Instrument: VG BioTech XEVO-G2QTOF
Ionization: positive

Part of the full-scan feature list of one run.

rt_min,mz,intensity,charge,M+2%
12.11,122.925,1.2e2,-,-
12.11,235.131,1.2e2,-,-
12.12,881.603,2.8e2,-,-
12.12,367.179,1.9e2,-,-
12.12,351.180,1.7e2,-,-
12.12,731.140,1.6e2,-,-
12.13,573.428,2.1e2,-,-
12.13,246.115,2.1e2,-,-
12.13,467.344,1.9e2,-,-
12.13,231.102,1.2e2,-,-
12.14,428.378,2.1e2,-,-
12.14,427.361,2.0e2,-,-
12.14,185.115,1.4e2,-,-
12.14,151.094,1.4e2,-,-
12.15,254.156,3.5e2,-,-
12.15,837.542,2.1e2,-,-
12.15,334.055,1.4e2,-,-
12.15,236.150,1.2e2,-,-
12.17,207.162,3.1e2,-,-
12.18,365.167,3.7e2,-,-
12.18,251.183,2.4e2,-,-
12.18,237.146,2.0e2,-,-
12.18,136.022,1.9e2,-,-
12.18,413.166,1.5e2,-,-
12.18,326.377,1.4e2,-,-
12.18,415.178,1.3e2,-,-
12.19,231.095,2.2e2,-,-
12.19,565.153,1.7e2,-,-
12.19,79.023,1.7e2,-,-
12.20,207.158,4.0e2,-,-
12.20,121.065,2.4e2,-,-
12.20,103.954,1.4e2,-,-
12.20,509.236,1.3e2,-,-
12.20,136.017,1.2e2,-,-
12.21,441.260,1.3e2,-,-
12.22,171.155,3.2e2,-,-
12.22,233.076,2.3e2,-,-
12.23,153.141,2.9e2,-,-
12.23,363.153,1.2e2,-,-
12.24,338.339,2.0e2,-,-
12.24,765.510,1.7e2,-,-
12.24,100.077,1.4e2,-,-
12.24,235.135,1.3e2,-,-
12.25,365.162,3.5e2,-,-
12.25,335.191,2.7e2,-,-
12.26,279.091,2.2e2,-,-
12.26,365.179,1.6e2,-,-
12.26,415.185,1.3e2,-,-
12.27,273.166,2.3e2,-,-
12.27,254.160,2.1e2,-,-
12.27,187.118,1.3e2,-,-
12.27,721.493,1.3e2,-,-
12.28,111.021,2.3e2,-,-
12.28,897.581,1.4e2,-,-
12.28,112.018,1.4e2,-,-
12.28,145.987,1.2e2,-,-
12.29,233.080,2.2e2,-,-
12.29,187.126,2.0e2,-,-
12.29,136.021,2.0e2,-,-
12.29,399.185,1.9e2,-,-
12.29,246.117,1.6e2,-,-
12.29,103.956,1.5e2,-,-
12.29,112.087,2.1e2,-,-
12.29,279.099,2.1e2,-,-
12.29,86.080,1.8e2,-,-
12.29,251.187,1.7e2,-,-
12.29,235.183,1.6e2,-,-
12.29,125.094,1.4e2,-,-
12.29,355.408,1.2e2,-,-
12.32,337.213,2.1e2,-,-
12.32,353.212,1.8e2,-,-
12.33,141.140,2.2e2,-,-
12.33,381.171,1.8e2,-,-
12.33,871.182,1.4e2,-,-
12.33,88.075,1.3e2,-,-
12.34,236.147,2.5e2,-,-
12.34,391.287,1.7e2,-,-
12.35,367.182,3.9e2,-,-
12.35,111.091,2.4e2,-,-
12.35,275.122,1.8e2,-,-
12.35,142.097,1.7e2,-,-
12.35,102.072,1.2e2,-,-
12.35,121.067,2.7e2,-,-
12.35,351.184,2.0e2,-,-
12.35,149.021,1.7e2,-,-
12.36,284.330,2.8e2,-,-
12.36,399.192,2.5e2,1,-
12.36,191.962,1.8e2,-,-
12.36,275.131,1.6e2,-,-
12.37,233.079,1.8e2,-,-
12.37,281.250,1.6e2,-,-
12.38,155.154,1.3e2,-,-
12.39,182.190,4.0e2,-,-
12.39,273.169,1.4e2,-,-
12.39,367.198,2.2e2,-,-
12.40,170.102,1.5e2,-,-
12.41,102.076,2.0e2,-,-
12.41,103.954,1.8e2,-,-
12.41,336.056,1.6e2,-,-
12.42,170.096,3.3e2,-,-
12.42,347.186,2.3e2,-,-
12.42,279.103,1.5e2,-,-
12.42,335.200,4.2e2,-,-
12.42,367.188,3.6e2,-,-
12.42,351.199,3.4e2,-,-
12.42,254.148,2.9e2,-,-
12.42,231.099,2.8e2,-,-
12.42,363.162,2.2e2,-,-
12.42,391.281,1.8e2,-,-
12.43,353.213,2.0e2,-,-
12.43,235.185,2.0e2,-,-
12.43,136.021,1.9e2,-,-
12.46,349.181,4.3e2,-,-
12.46,365.175,3.2e2,-,-
12.46,187.129,2.3e2,-,-
12.46,413.167,1.4e2,-,-
12.47,234.960,4.2e2,-,-
12.47,355.420,2.0e2,-,-
12.47,375.215,1.9e2,-,-
12.47,79.024,1.7e2,-,-
12.47,158.154,1.7e2,-,-
12.47,853.561,1.4e2,-,-
12.48,277.991,1.3e2,-,-
12.48,130.121,1.2e2,-,-
12.49,367.195,2.4e2,-,-
12.49,229.145,1.2e2,-,-
12.49,111.024,1.2e2,-,-
12.49,536.173,4.2e2,-,-
12.49,558.095,3.3e2,-,-
12.49,335.208,1.5e2,-,-
12.50,537.166,3.5e2,-,-
12.50,170.096,1.5e2,-,-
12.51,233.077,2.8e2,-,-
12.51,353.206,2.1e2,-,-
12.51,139.914,1.7e2,-,-
12.51,102.089,1.5e2,-,-
12.51,114.089,1.2e2,-,-
12.52,242.284,3.2e2,-,-
12.52,207.159,2.8e2,-,-
12.52,565.137,1.5e2,-,-
12.52,391.288,1.5e2,-,-
12.52,538.179,1.2e2,-,-
12.52,557.084,3.3e2,-,-
12.52,363.156,2.4e2,-,-
12.52,569.365,2.1e2,-,-
12.52,326.378,1.6e2,-,-
12.52,235.140,1.4e2,-,-
12.53,351.189,3.1e2,-,-
12.53,538.158,2.4e2,-,-
12.53,86.079,2.0e2,-,-
12.53,136.020,1.6e2,-,-
12.54,235.179,2.2e2,-,-
12.54,275.129,1.6e2,-,-
12.54,189.962,1.6e2,-,-
12.54,368.187,1.5e2,-,-
12.55,295.228,1.3e2,-,-
12.55,151.098,1.2e2,-,-
12.56,349.175,4.2e2,-,-
12.56,279.095,2.3e2,-,-
12.56,273.171,1.6e2,-,-
12.56,142.124,1.5e2,-,-
12.56,113.106,1.4e2,-,-
12.57,115.089,1.5e2,-,-
12.57,170.091,1.4e2,-,-
12.58,335.188,1.8e2,-,-
12.58,103.954,1.6e2,-,-
12.61,182.192,2.4e2,-,-
12.61,853.549,1.9e2,-,-
12.61,187.123,1.9e2,-,-
12.61,60.046,1.6e2,-,-
12.61,379.147,1.5e2,-,-
12.62,557.099,2.0e2,1,-
12.62,149.024,1.7e2,-,-
12.63,111.096,1.6e2,-,-
12.63,141.139,1.5e2,-,-
12.63,191.961,1.8e2,-,-
12.63,100.112,1.2e2,-,-
12.65,234.968,4.2e2,-,-
12.65,338.332,1.2e2,-,-
12.66,335.198,3.9e2,-,-
12.66,365.166,1.6e2,-,-
12.66,145.985,1.5e2,-,-
12.66,367.178,1.3e2,-,-
12.66,102.093,2.2e2,-,-
12.66,381.161,1.5e2,-,-
12.66,369.204,1.4e2,-,-
12.67,114.089,1.4e2,-,-
12.68,170.098,2.4e2,-,-
12.68,103.130,2.4e2,-,-
12.68,112.087,3.7e2,-,-
12.68,279.093,3.3e2,-,-
12.68,367.182,3.2e2,-,-
12.68,565.142,2.2e2,-,-
12.68,231.098,2.0e2,-,-
12.68,347.187,1.7e2,-,-
12.68,235.136,1.3e2,-,-
12.68,102.073,1.2e2,-,-
12.69,111.091,4.2e2,-,-
12.69,102.091,1.7e2,-,-
12.69,182.187,1.6e2,-,-
12.69,401.211,1.4e2,-,-
12.69,375.216,1.3e2,-,-
12.69,128.106,1.3e2,-,-
12.69,383.176,1.2e2,-,-
12.70,236.143,3.6e2,-,-
12.70,399.192,2.5e2,-,-
12.70,279.089,1.8e2,-,-
12.70,391.289,1.2e2,-,-
12.71,234.959,3.8e2,-,-
12.71,251.183,2.4e2,-,-
12.71,379.155,1.8e2,-,-
12.71,399.186,1.8e2,-,-
12.71,246.114,1.3e2,-,-
12.71,677.462,1.8e2,-,-
12.71,233.073,1.5e2,-,-
12.71,365.179,1.4e2,-,-
12.72,335.195,3.6e2,-,-
12.72,353.208,2.3e2,-,-
12.72,293.213,2.2e2,-,-
12.75,233.081,1.6e2,-,-
12.76,79.021,2.6e2,-,-
12.76,351.194,2.1e2,-,-
12.76,129.063,1.9e2,-,-
12.76,252.219,1.4e2,-,-
12.76,136.021,1.3e2,-,-
12.76,170.093,1.2e2,-,-
12.77,121.066,3.7e2,-,-
12.79,137.964,3.4e2,-,-
12.79,129.514,3.3e2,-,-
12.79,304.895,3.3e2,-,-
12.79,180.966,1.7e2,-,-
12.79,180.987,1.4e2,-,-
12.79,355.106,1.2e2,-,-
12.81,153.959,4.3e2,-,-
12.81,94.044,3.1e2,-,-
12.81,136.063,2.7e2,-,-
12.81,113.518,2.5e2,-,-
12.81,98.960,2.5e2,-,-
12.81,286.910,2.1e2,-,-
12.81,228.977,1.7e2,-,-
12.81,157.976,1.4e2,-,-
12.81,100.511,1.4e2,-,-
12.81,190.983,1.3e2,-,-
12.83,132.034,2.6e2,-,-
12.83,153.994,1.5e2,-,-
12.84,89.504,2.4e2,-,-
12.84,143.984,2.1e2,-,-
12.84,179.992,1.7e2,-,-
12.85,183.963,4.2e2,-,-
12.85,313.902,2.3e2,-,-
12.85,92.504,2.0e2,-,-
12.86,99.511,2.0e2,-,-
12.86,98.512,1.8e2,-,-
12.86,130.492,1.4e2,-,-
12.86,171.146,1.2e2,-,-
12.88,125.965,3.3e2,-,-
12.88,200.974,2.8e2,-,-
12.88,124.958,2.6e2,-,-
12.88,109.025,1.3e2,-,-
12.89,176.954,3.1e2,-,-
12.89,143.040,2.8e2,-,-
12.89,137.989,2.5e2,-,-
12.89,169.001,2.4e2,-,-
12.89,199.985,1.6e2,-,-
12.89,171.989,1.4e2,-,-
12.90,108.960,3.1e2,-,-
12.90,127.970,2.1e2,-,-
12.90,193.009,1.2e2,-,-
12.91,199.989,1.6e2,-,-
12.91,124.953,1.3e2,-,-
12.91,159.986,1.3e2,-,-
12.91,245.877,1.2e2,-,-
12.91,147.929,1.6e2,-,-
12.91,196.994,1.7e2,-,-
12.91,115.960,1.7e2,-,-
12.91,139.468,1.4e2,-,-
12.91,166.980,1.3e2,-,-
12.92,124.958,2.9e2,-,-
12.92,253.909,2.8e2,-,-
12.92,161.981,2.6e2,-,-
12.92,313.816,1.5e2,-,-
12.93,341.810,3.2e2,-,-
12.93,354.836,3.1e2,-,-
12.93,354.849,2.7e2,-,-
12.93,213.889,3.3e2,-,-
12.93,255.919,2.8e2,-,-
12.93,239.891,2.1e2,-,-
12.93,313.811,1.4e2,-,-
12.94,257.922,1.8e2,-,-
12.94,174.949,1.2e2,-,-
12.95,283.908,3.7e2,-,-
12.95,140.951,3.6e2,-,-
12.95,137.987,2.4e2,-,-
12.95,242.981,2.1e2,-,-
12.95,239.886,2.0e2,-,-
12.96,146.981,3.4e2,-,-
12.96,149.928,1.6e2,-,-
12.96,140.998,1.6e2,-,-
12.96,183.967,1.4e2,-,-
12.96,155.966,1.3e2,-,-
12.97,199.991,2.4e2,-,-
12.97,143.037,2.4e2,-,-
12.97,283.918,2.0e2,-,-
12.97,127.966,1.4e2,-,-
12.98,102.013,3.8e2,-,-
12.98,242.890,3.3e2,-,-
12.98,125.964,2.1e2,-,-
12.98,183.992,2.0e2,-,-
12.99,109.023,3.2e2,-,-
12.99,111.985,3.2e2,-,-
12.99,180.993,1.9e2,-,-
12.99,167.464,1.5e2,-,-
12.99,90.006,1.5e2,-,-
13.03,181.976,3.2e2,-,-
13.03,193.929,2.3e2,-,-
13.03,111.967,1.8e2,-,-
13.03,200.998,1.7e2,-,-
13.03,185.950,1.4e2,-,-
13.04,90.508,3.3e2,-,-
13.04,147.934,2.3e2,-,-
13.04,242.425,1.6e2,-,-
13.05,199.988,4.2e2,-,-
13.05,111.524,1.9e2,-,-
13.05,258.883,1.8e2,-,-
13.05,287.891,1.3e2,-,-
13.05,242.984,1.2e2,-,-
13.06,181.980,2.6e2,-,-
13.06,109.021,2.4e2,-,-
13.06,153.963,1.7e2,-,-
13.06,152.994,1.7e2,-,-
13.06,183.983,1.3e2,-,-
13.08,147.929,1.7e2,-,-
13.08,111.970,1.6e2,-,-
13.08,257.879,1.4e2,-,-
13.09,208.943,1.5e2,-,-
13.09,174.955,1.5e2,-,-
13.09,242.885,1.5e2,-,-
13.10,231.897,1.5e2,-,-
13.10,168.002,1.3e2,-,-
13.11,147.970,1.6e2,-,-
13.13,219.927,2.9e2,-,-
13.13,137.965,2.8e2,-,-
13.16,114.970,3.8e2,-,-
13.16,139.960,3.1e2,-,-
13.16,155.970,2.5e2,-,-
13.16,234.950,2.2e2,-,-
13.16,208.948,1.8e2,-,-
13.16,115.967,1.7e2,-,-
13.16,188.960,1.4e2,-,-
13.17,125.967,2.0e2,-,-
13.17,184.961,1.9e2,-,-
13.18,154.962,2.9e2,-,-
13.19,142.960,3.7e2,-,-
13.19,200.973,1.6e2,-,-
13.19,275.886,1.3e2,-,-
13.20,126.953,1.4e2,-,-
13.21,140.996,2.4e2,-,-
13.21,180.992,2.4e2,-,-
13.21,185.964,1.6e2,-,-
13.23,128.970,2.2e2,-,-
13.23,193.928,1.8e2,-,-
13.23,200.969,1.7e2,-,-
13.23,210.927,1.4e2,-,-
13.23,148.973,1.3e2,-,-
13.23,170.470,1.2e2,-,-
13.23,149.954,1.2e2,-,-
13.24,223.987,2.3e2,1,-
13.24,114.965,1.7e2,-,-
13.24,196.000,1.4e2,-,-
13.24,145.954,1.4e2,-,-
13.25,182.959,4.1e2,-,-
13.25,130.008,2.4e2,-,-
13.25,139.983,1.8e2,-,-
13.25,111.964,1.3e2,-,-
13.25,89.938,1.2e2,-,-
13.25,259.891,1.2e2,-,-
13.26,275.893,2.1e2,-,-
13.26,172.977,1.3e2,-,-
13.30,142.955,3.2e2,-,-
13.30,241.882,2.3e2,-,-
13.30,131.930,1.3e2,-,-
13.31,112.954,2.1e2,-,-
13.32,184.965,1.8e2,-,-
13.33,147.932,1.4e2,-,-
13.35,193.922,2.0e2,-,-
13.36,145.958,1.4e2,-,-
13.36,153.126,1.4e2,-,-
13.36,129.954,1.3e2,-,-
13.40,183.989,2.4e2,-,-
13.40,148.976,1.6e2,-,-
13.40,130.006,1.6e2,-,-
13.40,126.969,1.6e2,-,-
13.40,193.933,1.4e2,-,-
13.43,163.938,4.2e2,-,-
13.43,258.886,3.4e2,-,-
13.43,149.932,1.2e2,-,-
13.44,182.962,3.3e2,-,-
13.44,107.953,2.0e2,-,-
13.44,89.943,1.4e2,-,-
13.46,112.955,2.1e2,-,-
